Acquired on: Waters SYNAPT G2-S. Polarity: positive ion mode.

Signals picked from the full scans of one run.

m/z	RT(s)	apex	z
156.962	257	9.3e1	-
117.935	257	7.2e1	-
157.083	258	1.8e2	-
152.057	258	1.8e2	-
172.977	258	1.3e2	-
259.891	258	9.3e1	-
111.968	259	2.4e2	-
223.904	259	2.0e2	-
125.986	259	2.0e2	-
154.982	259	1.7e2	-
145.955	259	1.3e2	-
130.065	259	1.3e2	-
194.937	259	1.2e2	-
309.939	259	7.7e1	-
219.055	259	2.2e2	-
105.032	259	1.2e2	-
328.875	259	9.0e1	-
140.967	260	2.0e2	-
166.959	260	1.8e2	-
140.992	260	7.9e1	-
247.892	260	1.3e2	-
269.911	260	1.2e2	-
170.097	260	1.0e2	-
301.074	260	2.5e2	-
161.096	260	1.9e2	-
275.886	260	9.4e1	-
192.940	261	1.6e2	-
158.973	261	9.7e1	-
195.911	261	4.3e2	-
170.977	261	2.4e2	-
186.901	261	1.3e2	-
181.932	261	3.3e2	-
176.984	261	2.4e2	-
116.975	261	1.7e2	-
218.867	261	1.6e2	-
208.943	261	1.2e2	-
202.895	261	8.1e1	-
230.890	262	3.7e2	-
161.012	262	3.7e2	-
138.962	262	1.9e2	-
187.124	262	1.5e2	-
122.061	262	1.2e2	-
168.013	262	8.1e1	-
99.969	262	2.8e2	-
114.964	262	2.0e2	-
192.937	262	1.9e2	-
236.937	262	1.7e2	-
114.984	262	1.3e2	-
212.922	262	8.1e1	-
213.887	262	2.0e2	-
207.984	262	1.4e2	-
138.990	262	1.3e2	-
156.041	263	3.8e2	-
149.023	263	3.3e2	-
103.955	263	1.4e2	-
155.973	263	1.3e2	-
229.137	263	1.1e2	-
198.939	263	9.4e1	-
125.108	263	9.0e1	-
199.180	263	8.9e1	-
164.129	263	5.5e1	-
413.264	263	1.7e2	-
92.966	263	1.6e2	-
233.098	263	1.1e2	-
137.963	263	3.2e2	-
275.886	263	1.1e2	-
133.928	263	8.9e1	-
111.091	263	8.8e1	-
167.917	263	8.4e1	-
258.884	263	2.0e2	-
158.963	263	1.9e2	-
126.986	263	1.2e2	-
218.929	263	1.1e2	-
307.859	263	1.1e2	-
104.009	263	3.7e2	-
102.013	263	3.4e2	-
111.968	263	3.1e2	-
268.910	263	2.7e2	-
219.053	263	2.2e2	-
100.932	263	2.0e2	-
161.095	263	1.8e2	-
301.072	263	1.4e2	-
209.927	265	3.8e2	-
272.880	265	1.6e2	-
97.959	265	1.2e2	-
222.959	265	1.1e2	-
247.894	265	9.5e1	-
94.964	266	1.8e2	-
179.916	266	1.7e2	-
141.934	266	1.4e2	-
141.003	266	1.4e2	-
70.942	266	1.3e2	-
140.997	266	1.1e2	-
131.083	266	9.8e1	-
178.908	266	8.1e1	-
95.973	266	3.5e2	-
214.918	266	2.6e2	-
131.930	266	2.4e2	-
158.003	266	1.8e2	-
152.055	266	1.7e2	-
101.940	266	1.5e2	-
115.963	266	1.5e2	-
216.099	266	1.5e2	-
154.967	266	1.3e2	-
208.133	266	1.6e2	-
234.865	266	1.0e2	-
88.982	266	6.4e1	-
139.989	267	3.8e2	-
98.985	267	1.7e2	-
135.991	267	1.1e2	-
250.898	267	1.1e2	-
93.975	267	6.8e1	-
94.966	267	2.8e2	-
183.111	267	2.1e2	-
86.953	267	1.7e2	-
258.883	267	1.7e2	-
96.972	267	1.5e2	-
110.009	267	1.0e2	-
190.933	267	3.0e2	-
428.034	267	1.8e2	-
229.142	267	1.4e2	-
92.966	268	1.0e2	-
150.914	268	8.0e1	-
246.862	268	3.6e2	-
241.883	268	2.9e2	-
181.108	268	1.7e2	-
176.985	268	1.5e2	-
140.068	268	1.4e2	-
78.985	268	1.4e2	-
199.181	268	1.3e2	-
174.081	268	1.1e2	-
114.961	268	1.0e2	-
96.938	268	8.1e1	-
109.969	268	1.6e2	-
274.875	268	8.7e1	-
197.128	268	2.0e2	-
429.235	268	1.5e2	-
309.936	268	6.2e1	-
187.126	269	2.2e2	-
145.034	269	1.7e2	-
170.096	269	7.7e1	-
156.889	269	1.7e2	-
131.949	270	2.2e2	-
124.956	270	1.7e2	-
127.956	270	1.1e2	-
191.917	270	7.2e1	-
157.083	270	3.5e2	-
184.993	270	1.2e2	-
154.982	270	9.3e1	-
197.912	270	5.6e1	-
156.041	270	3.0e2	-
138.964	270	1.7e2	-
137.964	271	2.7e2	-
126.986	271	1.9e2	-
116.976	271	1.5e2	-
201.865	271	7.8e1	-
258.885	271	3.6e2	-
236.938	271	1.9e2	-
184.884	271	2.4e2	-
141.982	271	2.4e2	-
167.915	271	1.6e2	-
135.990	271	1.1e2	-
117.934	271	8.2e1	-
127.956	272	1.2e2	-
144.981	272	1.1e2	-
260.937	272	2.1e2	-
279.075	272	9.0e1	-
193.930	272	4.0e2	-
156.044	272	1.7e2	-
142.960	272	1.6e2	-
218.928	272	1.6e2	-
94.966	273	3.0e2	-
98.972	273	2.7e2	-
217.859	273	2.7e2	-
130.064	273	1.8e2	-
296.903	273	1.7e2	-
392.811	273	6.2e1	-
201.887	274	3.6e2	-
214.918	274	3.4e2	-
141.983	274	2.5e2	-
86.018	274	1.8e2	-
126.987	274	1.6e2	-
195.123	274	1.5e2	-
155.974	274	1.2e2	-
187.124	274	1.2e2	-
194.940	274	7.7e1	-
114.970	274	4.0e2	-
156.041	274	3.7e2	-
249.886	274	1.2e2	-
219.898	274	1.2e2	-
194.117	274	4.3e2	-
114.967	274	2.3e2	-
183.110	274	1.9e2	-
201.884	274	1.7e2	-
275.886	274	1.6e2	-
193.908	274	9.9e1	-
161.097	274	1.7e2	-
117.934	274	1.5e2	-
140.068	274	1.0e2	-
170.928	274	9.4e1	-
179.064	274	9.0e1	-
132.005	274	6.6e1	-
179.916	274	1.3e2	-
122.097	274	1.1e2	-
113.941	274	7.8e1	-
172.978	275	3.2e2	-
130.966	275	2.8e2	-
177.126	275	1.3e2	-
156.962	275	1.3e2	-
145.034	275	1.2e2	-
209.926	275	3.0e2	-
241.882	275	2.7e2	-
112.967	275	1.4e2	-
246.860	275	2.4e2	-
170.978	275	2.0e2	-
139.964	275	2.0e2	-
428.038	275	1.8e2	-
167.916	275	1.4e2	-
194.935	275	1.1e2	-
182.961	275	4.4e2	-
127.977	275	2.6e2	-
152.056	275	2.0e2	-
301.074	275	1.7e2	-
114.962	275	1.6e2	-
191.142	275	1.3e2	-
154.982	275	1.1e2	-
307.859	275	1.8e2	-
125.986	275	1.6e2	-
223.908	275	1.6e2	-
144.081	275	8.8e1	-
143.958	276	1.3e2	-
174.128	276	7.7e1	-
193.929	276	3.4e2	-
279.865	276	2.2e2	-
413.264	276	1.3e2	-
115.964	276	1.3e2	-
177.955	276	1.1e2	-
183.113	276	2.4e2	-
98.970	276	1.7e2	-
233.077	276	1.3e2	-
112.052	276	9.4e1	-
222.957	276	1.2e2	-
261.905	276	1.1e2	-
122.059	276	9.9e1	-
96.972	276	9.5e1	-
230.889	279	3.3e2	-
208.943	279	2.1e2	-
103.956	279	1.4e2	-
218.109	279	1.1e2	-
275.890	279	1.0e2	-
151.922	279	3.6e2	-
236.939	279	1.9e2	-
126.986	279	1.8e2	-
348.068	279	1.2e2	-
101.964	279	1.5e2	-
428.031	279	1.4e2	-
130.008	279	9.9e1	-
268.911	279	2.0e2	-
429.238	279	1.6e2	-
98.985	279	1.5e2	-
268.909	280	3.9e2	-
171.149	280	3.0e2	-
111.968	280	3.0e2	-
218.865	280	1.8e2	-
143.958	280	1.2e2	-
104.008	280	3.5e2	-
209.930	280	3.2e2	-
218.107	280	2.2e2	-
120.011	280	1.3e2	-
183.094	280	9.4e1	-
201.887	281	3.2e2	-
131.929	281	1.8e2	-
258.888	281	1.3e2	-
209.980	281	1.3e2	-
141.935	281	7.5e1	-
130.065	281	2.3e2	-
158.002	281	1.9e2	-
138.990	281	1.7e2	-
170.975	281	1.6e2	-
100.076	281	1.0e2	-
202.892	281	8.6e1	-
192.946	282	4.3e2	-
102.013	282	3.6e2	-
190.934	282	3.4e2	-
179.064	282	2.3e2	-
131.950	282	1.7e2	-
247.891	282	1.4e2	-
242.881	282	1.3e2	-
250.952	282	8.7e1	-
140.960	282	1.7e2	-
219.898	282	1.5e2	-
89.059	282	1.3e2	-
245.894	282	1.3e2	-
192.950	283	3.4e2	-
209.927	283	3.0e2	-
167.916	283	1.3e2	-
90.977	283	1.2e2	-
161.095	283	1.5e2	-
138.964	283	1.4e2	-
155.973	283	1.1e2	-
178.121	283	1.1e2	-
235.024	283	7.1e1	-
149.024	284	2.2e2	-
172.975	284	1.7e2	-
262.855	284	1.2e2	-
309.937	284	1.1e2	-
214.916	284	3.8e2	-
413.266	284	2.4e2	-
170.095	284	1.3e2	-
141.002	284	1.1e2	-
101.963	284	1.1e2	-
114.983	284	8.6e1	-
112.956	284	2.7e2	-
154.982	284	1.4e2	-
184.994	284	1.2e2	-
197.128	284	1.7e2	-
189.935	284	1.7e2	-
357.842	284	8.4e1	-
261.906	285	2.0e2	-
187.126	285	9.3e1	-
319.952	285	2.1e2	-
191.917	285	1.4e2	-
118.921	285	8.0e1	-
218.105	285	2.7e2	-
111.968	285	2.7e2	-
309.935	285	2.3e2	-
141.935	285	1.8e2	-
156.889	285	1.8e2	-
290.857	285	1.3e2	-
408.786	285	1.1e2	-
255.876	285	8.6e1	-
153.911	285	7.6e1	-
114.966	286	1.9e2	-
100.932	286	1.8e2	-
217.861	286	9.7e1	-
200.144	286	9.1e1	-
301.074	286	2.0e2	-
191.145	286	1.7e2	-
262.857	286	1.6e2	-
98.985	286	1.5e2	-
218.928	286	9.5e1	-
428.034	286	2.3e2	-
236.936	286	1.7e2	-
86.953	286	1.6e2	-
413.262	286	1.2e2	-
127.980	286	2.6e2	-
213.886	286	1.5e2	-
179.062	286	1.2e2	-
140.993	286	1.2e2	-
55.935	286	8.8e1	-
184.885	287	3.6e2	-
201.886	287	2.6e2	-
233.073	287	2.2e2	-
201.863	287	1.3e2	-
114.972	287	4.1e2	-
116.977	287	2.7e2	-
170.976	287	2.0e2	-
152.056	287	1.5e2	-
279.863	287	1.5e2	-
166.958	287	1.4e2	-
140.967	287	1.2e2	-
141.111	287	1.1e2	-
115.006	287	9.3e1	-
219.052	288	3.9e2	-
191.943	288	2.9e2	-
222.961	288	1.6e2	-
101.964	288	1.4e2	-
192.939	288	1.2e2	-
192.948	288	4.1e2	-
392.812	288	1.1e2	-
141.983	288	3.0e2	-
143.959	288	2.4e2	-
223.905	288	2.2e2	-
224.910	288	1.2e2	-
182.961	289	4.0e2	-
230.886	289	2.5e2	-
158.003	289	1.1e2	-
90.976	289	9.1e1	-
183.112	291	2.5e2	-
250.953	291	1.6e2	-
429.239	291	1.6e2	-
138.972	291	1.5e2	-
241.882	291	2.2e2	-
118.086	291	1.9e2	-
218.929	291	1.5e2	-
189.020	291	1.4e2	-
103.955	291	1.1e2	-
177.127	291	7.8e1	-
142.965	292	2.8e2	-
161.012	292	2.2e2	-
309.851	292	1.6e2	-
141.935	292	1.4e2	-
115.964	292	1.3e2	-
150.915	292	2.6e2	-
139.964	292	1.7e2	-
92.966	292	1.6e2	-
179.915	292	1.6e2	-
173.077	293	3.0e2	-
197.129	293	2.1e2	-
307.858	293	2.1e2	-
